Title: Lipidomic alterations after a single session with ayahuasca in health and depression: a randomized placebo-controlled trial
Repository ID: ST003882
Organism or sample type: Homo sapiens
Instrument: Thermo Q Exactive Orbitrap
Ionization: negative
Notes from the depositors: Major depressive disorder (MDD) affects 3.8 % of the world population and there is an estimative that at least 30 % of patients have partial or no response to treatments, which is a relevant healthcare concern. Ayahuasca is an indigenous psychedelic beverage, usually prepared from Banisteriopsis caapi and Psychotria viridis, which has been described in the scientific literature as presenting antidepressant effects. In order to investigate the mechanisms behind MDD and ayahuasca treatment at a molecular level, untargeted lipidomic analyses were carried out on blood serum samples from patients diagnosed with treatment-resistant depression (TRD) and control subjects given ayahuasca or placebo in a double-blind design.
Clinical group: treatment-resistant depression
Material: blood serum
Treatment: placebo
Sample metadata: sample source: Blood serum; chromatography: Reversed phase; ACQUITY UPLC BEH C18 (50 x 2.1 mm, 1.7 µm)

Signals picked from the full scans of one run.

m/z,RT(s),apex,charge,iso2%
217.0137,710,3.3e5,-,-
517.2647,710,2.3e5,-,-
313.2020,710,2.2e5,-,-
432.9507,710,2.2e5,-,-
313.2749,710,2.0e5,-,-
380.1571,710,1.9e5,-,-
461.3121,710,1.8e5,-,-
281.1394,710,1.7e5,-,-
447.2237,711,3.0e5,-,-
141.0225,711,2.9e5,-,-
461.2756,711,2.7e5,-,-
359.2437,711,2.5e5,-,-
471.2597,711,2.3e5,-,-
321.1112,711,2.0e5,-,-
377.9666,711,1.7e5,-,-
151.0763,711,1.7e5,-,-
670.5739,711,1.5e5,-,-
415.2702,712,2.7e5,-,-
320.1097,712,2.6e5,-,-
357.2282,712,2.5e5,-,-
301.0106,712,2.3e5,-,-
243.0873,712,2.2e5,-,-
495.2249,712,2.2e5,-,-
100.9335,712,1.9e5,-,-
328.1840,712,1.6e5,-,-
173.0818,712,3.0e5,-,-
445.2077,712,2.8e5,-,-
501.2705,712,2.5e5,-,-
101.0608,712,2.3e5,-,-
255.0876,712,2.0e5,-,-
397.2236,712,1.9e5,-,-
777.6144,712,1.9e5,-,-
591.2789,712,1.8e5,-,-
183.1026,713,3.3e5,-,-
199.1339,713,3.2e5,-,-
245.1393,713,2.9e5,-,-
343.1398,713,2.7e5,-,-
352.2128,713,2.7e5,-,-
112.0768,713,2.5e5,-,-
394.2707,713,2.3e5,-,-
405.2129,714,3.5e5,-,-
171.0663,714,2.9e5,-,-
424.3879,714,2.1e5,-,-
477.2339,714,2.0e5,-,-
203.0926,714,1.8e5,-,-
478.2294,714,1.7e5,-,-
559.3480,714,1.5e5,-,-
457.2449,715,3.1e5,-,-
283.1183,715,2.6e5,-,-
208.0155,715,2.0e5,-,-
287.1865,715,3.7e5,-,-
435.2231,715,2.4e5,-,-
297.1704,715,2.3e5,-,-
247.1185,715,2.1e5,-,-
461.2392,716,3.7e5,-,-
303.1813,716,3.4e5,-,-
419.2651,716,3.2e5,-,-
206.1551,716,2.2e5,-,-
389.2899,716,2.0e5,-,-
317.1242,716,1.9e5,-,-
271.1915,717,3.3e5,-,-
383.3166,717,2.2e5,-,-
399.2749,717,2.2e5,-,-
371.2074,717,3.7e5,-,-
255.1603,717,2.6e5,-,-
187.0611,717,2.4e5,-,-
283.2281,717,2.4e5,-,-
355.1759,717,2.1e5,-,-
467.3740,717,1.9e5,-,-
241.1808,718,3.3e5,-,-
467.2052,718,2.0e5,-,-
380.1573,718,1.9e5,-,-
395.3528,718,1.8e5,-,-
282.2519,718,1.8e5,-,-
270.2158,718,1.6e5,-,-
211.1339,720,3.6e5,-,-
517.3013,720,2.9e5,-,-
382.3407,720,2.5e5,-,-
443.0454,720,2.3e5,-,-
436.1824,720,1.8e5,-,-
245.1759,720,1.6e5,-,-
355.1527,720,1.5e5,-,-
313.2384,720,3.7e5,-,-
443.2285,720,2.8e5,-,-
313.1749,720,2.8e5,-,-
214.1530,720,2.4e5,-,-
409.4048,720,2.3e5,-,-
311.1499,720,2.3e5,-,-
387.2753,720,2.2e5,-,-
127.0400,720,2.2e5,-,-
515.3223,720,2.1e5,-,-
425.3635,720,2.0e5,-,-
341.3059,720,2.0e5,-,-
515.2845,720,1.9e5,-,-
366.9933,720,1.8e5,-,-
469.1575,720,1.7e5,-,-
122.0329,720,1.7e5,-,-
351.1573,720,1.3e5,-,-
269.1395,721,2.7e5,-,-
195.1026,721,2.6e5,-,-
347.2076,721,2.6e5,-,-
233.1030,721,2.4e5,-,-
447.2708,721,2.3e5,-,-
297.1345,721,2.2e5,-,-
208.0154,721,2.2e5,-,-
491.2486,721,2.1e5,-,-
295.0953,721,2.1e5,-,-
325.1652,721,2.1e5,-,-
591.5716,721,2.1e5,-,-
422.2047,721,1.7e5,-,-
473.2815,722,3.2e5,-,-
269.1760,722,3.2e5,-,-
385.1874,722,2.9e5,-,-
409.3320,722,2.4e5,-,-
358.9617,722,2.3e5,-,-
335.1267,722,2.2e5,-,-
337.1423,722,2.1e5,-,-
267.2331,722,1.8e5,-,-
214.1895,722,1.7e5,-,-
341.2332,723,3.5e5,-,-
257.1760,723,2.9e5,-,-
475.1747,723,2.8e5,-,-
509.3528,723,2.3e5,-,-
369.1681,723,2.1e5,-,-
514.3046,723,1.9e5,-,-
145.0869,723,1.6e5,-,-
485.2755,723,1.4e5,-,-
283.1551,723,3.5e5,-,-
489.2704,723,3.2e5,-,-
401.2542,723,2.7e5,-,-
353.1733,723,2.5e5,-,-
351.2519,723,2.3e5,-,-
209.0670,723,2.1e5,-,-
155.1077,724,3.5e5,-,-
172.1424,724,3.2e5,-,-
433.2442,724,3.1e5,-,-
561.3264,724,2.9e5,-,-
403.2699,724,2.8e5,-,-
281.1745,724,2.7e5,-,-
166.0872,724,2.7e5,-,-
385.2231,724,2.7e5,-,-
397.3320,724,2.6e5,-,-
315.2539,724,2.2e5,-,-
321.1109,724,2.2e5,-,-
131.0713,724,2.1e5,-,-
231.1237,724,1.9e5,-,-
144.1111,724,1.9e5,-,-
323.1687,724,1.7e5,-,-
453.3949,725,3.1e5,-,-
256.2001,725,3.0e5,-,-
487.2906,725,2.4e5,-,-
369.1915,725,2.4e5,-,-
168.0302,725,2.2e5,-,-
129.0305,725,1.7e5,-,-
355.2852,725,3.1e5,-,-
253.1435,726,2.6e5,-,-
391.2337,726,2.2e5,-,-
352.2128,726,2.0e5,-,-
291.1449,726,2.0e5,-,-
509.2521,726,1.9e5,-,-
477.2704,727,3.0e5,-,-
299.2227,727,2.7e5,-,-
355.1762,727,2.5e5,-,-
436.1819,727,1.9e5,-,-
167.0712,727,1.8e5,-,-
423.1791,728,3.7e5,1,-
389.2182,728,3.6e5,-,-
401.1814,728,3.1e5,-,-
531.3170,728,2.9e5,-,-
459.2236,728,2.6e5,-,-
343.2488,728,2.1e5,-,-
536.2708,728,1.9e5,-,-
297.2071,728,1.8e5,-,-
494.2237,728,1.8e5,-,-
125.0608,728,1.6e5,-,-
309.2050,728,3.4e5,-,-
270.2521,728,3.3e5,-,-
451.2104,728,3.1e5,-,-
217.0128,728,3.1e5,-,-
367.2852,728,3.0e5,-,-
319.1398,728,2.9e5,-,-
396.1464,728,2.8e5,-,-
149.0607,728,2.6e5,-,-
340.2937,728,2.5e5,-,-
355.2125,728,2.3e5,-,-
195.1027,728,2.3e5,-,-
397.2238,728,2.2e5,-,-
501.3066,728,2.2e5,-,-
670.5732,728,2.2e5,-,-
383.3530,728,1.8e5,-,-
261.1707,728,1.8e5,-,-
421.2440,728,1.7e5,-,-
399.2387,729,3.0e5,-,-
141.0225,729,2.9e5,-,-
214.1086,729,2.3e5,-,-
359.2438,729,2.1e5,-,-
533.2957,729,1.9e5,-,-
253.1073,730,3.5e5,-,-
341.3060,730,2.5e5,-,-
468.3076,730,2.3e5,-,-
301.0106,730,1.9e5,-,-
381.1322,730,1.8e5,-,-
479.3225,730,1.7e5,-,-
283.1186,730,2.7e5,-,-
351.2518,730,2.2e5,-,-
184.0979,731,3.7e5,-,-
327.1906,731,3.6e5,-,-
296.0654,731,3.3e5,-,-
353.3059,731,2.5e5,-,-
431.2648,731,2.1e5,-,-
287.0447,731,2.1e5,-,-
297.1705,731,2.0e5,-,-
228.0408,731,1.9e5,-,-
668.6022,731,1.9e5,-,-
212.1292,732,3.7e5,-,-
373.2231,732,3.5e5,-,-
321.1554,732,3.3e5,-,-
255.0876,732,3.3e5,-,-
379.1976,732,3.1e5,-,-
327.2176,732,2.6e5,-,-
165.0669,732,2.5e5,-,-
317.1242,732,2.3e5,-,-
154.9473,732,2.2e5,-,-
394.2700,732,1.8e5,-,-
186.0311,732,1.8e5,-,-
213.0154,733,3.4e5,-,-
213.1133,733,3.4e5,-,-
323.2207,733,3.2e5,-,-
320.1098,733,2.6e5,-,-
509.3515,733,2.5e5,-,-
489.1909,733,2.4e5,-,-
214.1894,733,2.4e5,-,-
380.1571,733,2.3e5,-,-
523.2557,733,2.3e5,-,-
197.9631,733,2.2e5,-,-
117.0557,733,2.0e5,-,-
323.0902,733,1.9e5,-,-
399.2750,733,1.8e5,-,-
353.2697,733,1.8e5,-,-
452.2136,733,1.6e5,-,-
287.1501,733,3.6e5,-,-
425.3273,733,3.4e5,-,-
469.1575,733,2.7e5,-,-
302.9990,733,2.4e5,-,-
360.0168,733,2.0e5,-,-
503.2495,733,2.0e5,-,-
515.3220,733,2.0e5,-,-
471.2595,733,1.8e5,-,-
395.1663,733,1.8e5,-,-
198.9755,733,1.6e5,-,-
229.1807,734,3.4e5,-,-
343.2123,734,3.2e5,-,-
371.2801,734,2.3e5,-,-
422.2053,734,2.1e5,-,-
523.0206,734,1.6e5,-,-
375.2387,735,3.1e5,-,-
253.0849,735,2.0e5,-,-
100.9336,735,2.0e5,-,-
151.0763,735,1.9e5,-,-
501.3066,735,1.8e5,-,-
429.2127,736,3.8e5,-,-
313.1295,736,3.1e5,-,-
301.2020,736,3.0e5,-,-
112.0768,736,2.3e5,-,-
436.1822,736,2.1e5,-,-
387.2387,736,2.1e5,-,-
343.2487,736,1.9e5,-,-
201.1496,736,1.9e5,-,-
127.0764,736,3.3e5,-,-
206.9945,736,3.3e5,-,-
387.1661,736,2.9e5,-,-
549.5250,736,2.9e5,-,-
478.2292,736,2.8e5,-,-
643.5544,736,2.7e5,-,-
379.2515,736,2.6e5,-,-
291.1452,736,2.3e5,-,-
475.1745,736,1.9e5,-,-
495.4418,737,3.0e5,-,-
125.0971,737,2.3e5,-,-
343.1399,737,2.2e5,-,-
447.2710,737,2.1e5,-,-
501.2706,737,2.1e5,-,-
319.1762,738,3.2e5,-,-
197.0819,738,3.1e5,-,-
287.2227,738,2.0e5,-,-
509.2525,738,1.8e5,-,-
397.1993,738,1.5e5,-,-
241.0715,738,2.4e5,-,-
200.1737,739,3.1e5,-,-
369.2644,739,2.4e5,-,-
385.2596,740,2.7e5,-,-
413.2542,740,2.2e5,-,-
203.0298,740,1.8e5,-,-
425.3634,740,1.7e5,-,-
467.2051,741,2.8e5,-,-
383.3166,741,2.5e5,-,-
187.0611,741,2.0e5,-,-
365.2364,741,2.0e5,-,-
282.2519,741,1.9e5,-,-
427.2338,741,1.8e5,-,-
369.1679,741,1.6e5,-,-
311.1268,741,3.1e5,-,-
153.0920,741,3.0e5,-,-
317.1241,741,2.5e5,-,-
233.1030,741,2.2e5,-,-
447.0352,741,2.1e5,-,-
499.2908,741,1.9e5,-,-
392.1561,741,1.8e5,-,-
167.0713,741,1.8e5,-,-
552.2662,741,1.6e5,-,-
422.3021,742,2.8e5,-,-
353.3059,742,2.7e5,-,-
494.2242,742,2.4e5,-,-
670.5726,742,2.1e5,-,-
122.0328,742,1.8e5,-,-
424.3879,742,1.7e5,-,-
203.0926,743,2.6e5,-,-
214.1086,743,2.4e5,-,-
341.2063,743,2.2e5,-,-
269.1030,743,2.2e5,-,-
141.0532,743,2.1e5,-,-
110.9758,743,3.2e5,-,-
141.0223,743,2.5e5,-,-
247.1185,743,2.3e5,-,-
320.1097,744,2.0e5,-,-
313.2019,744,1.9e5,-,-
279.1637,744,1.9e5,-,-
431.2649,744,1.8e5,-,-
475.2907,744,1.8e5,-,-
352.2128,744,1.7e5,-,-
351.1577,744,1.7e5,-,-
243.1964,745,2.4e5,-,-
149.0607,745,1.8e5,-,-
621.0008,745,1.7e5,-,-
239.1288,746,3.7e5,-,-
267.1238,746,2.5e5,-,-
208.0155,746,2.4e5,-,-
475.1745,746,2.2e5,-,-
337.2054,746,2.2e5,-,-
314.1684,746,1.9e5,-,-
369.2644,746,1.9e5,-,-
187.1339,746,3.4e5,-,-
333.1919,746,2.8e5,-,-
302.9989,746,2.4e5,-,-
126.9050,746,1.9e5,-,-
168.0302,746,1.7e5,-,-
217.0138,747,3.3e5,-,-
531.3165,747,2.3e5,-,-
339.1578,747,2.1e5,-,-
357.1557,747,2.1e5,-,-
150.0018,747,1.8e5,-,-
343.0366,747,1.5e5,-,-
341.2697,748,3.6e5,-,-
125.9947,748,3.4e5,-,-
311.2227,748,2.6e5,-,-
424.1798,748,2.1e5,-,-
144.1110,748,2.1e5,-,-
469.1576,748,2.1e5,-,-
317.1241,748,2.0e5,-,-
509.2524,748,1.9e5,-,-
283.1183,748,1.9e5,-,-
432.9508,748,1.8e5,-,-
253.0849,748,1.6e5,-,-
465.2257,748,1.5e5,-,-
406.2713,748,1.5e5,-,-
198.1135,749,2.8e5,-,-
549.5248,749,2.7e5,-,-
139.0764,749,2.4e5,-,-
418.2153,749,2.4e5,-,-
457.2806,749,2.4e5,-,-
341.3058,749,2.0e5,-,-
145.0869,749,1.9e5,-,-
275.1138,749,1.4e5,-,-
425.3634,749,1.4e5,-,-
345.1918,749,3.6e5,-,-
687.5714,749,3.1e5,-,-
385.2231,749,2.2e5,-,-
387.2388,749,2.0e5,-,-
195.1027,749,1.9e5,-,-
359.2437,749,1.7e5,-,-
282.2522,749,1.6e5,-,-
413.2541,749,1.4e5,-,-
473.2814,750,3.4e5,-,-
531.2809,750,1.7e5,-,-
126.0924,750,1.6e5,-,-
211.0588,750,1.6e5,-,-
413.3268,751,2.1e5,-,-
264.1605,751,2.0e5,-,-
280.0402,751,1.9e5,-,-
227.0537,751,2.6e5,-,-
487.2903,751,1.7e5,-,-
209.9689,752,3.7e5,-,-
197.0818,752,2.5e5,-,-
149.0607,752,2.0e5,-,-
133.9917,753,3.2e5,-,-
419.2651,753,2.1e5,-,-
447.2707,753,2.1e5,-,-
287.0448,753,2.0e5,-,-
467.3738,753,1.7e5,-,-
341.2228,753,1.6e5,-,-
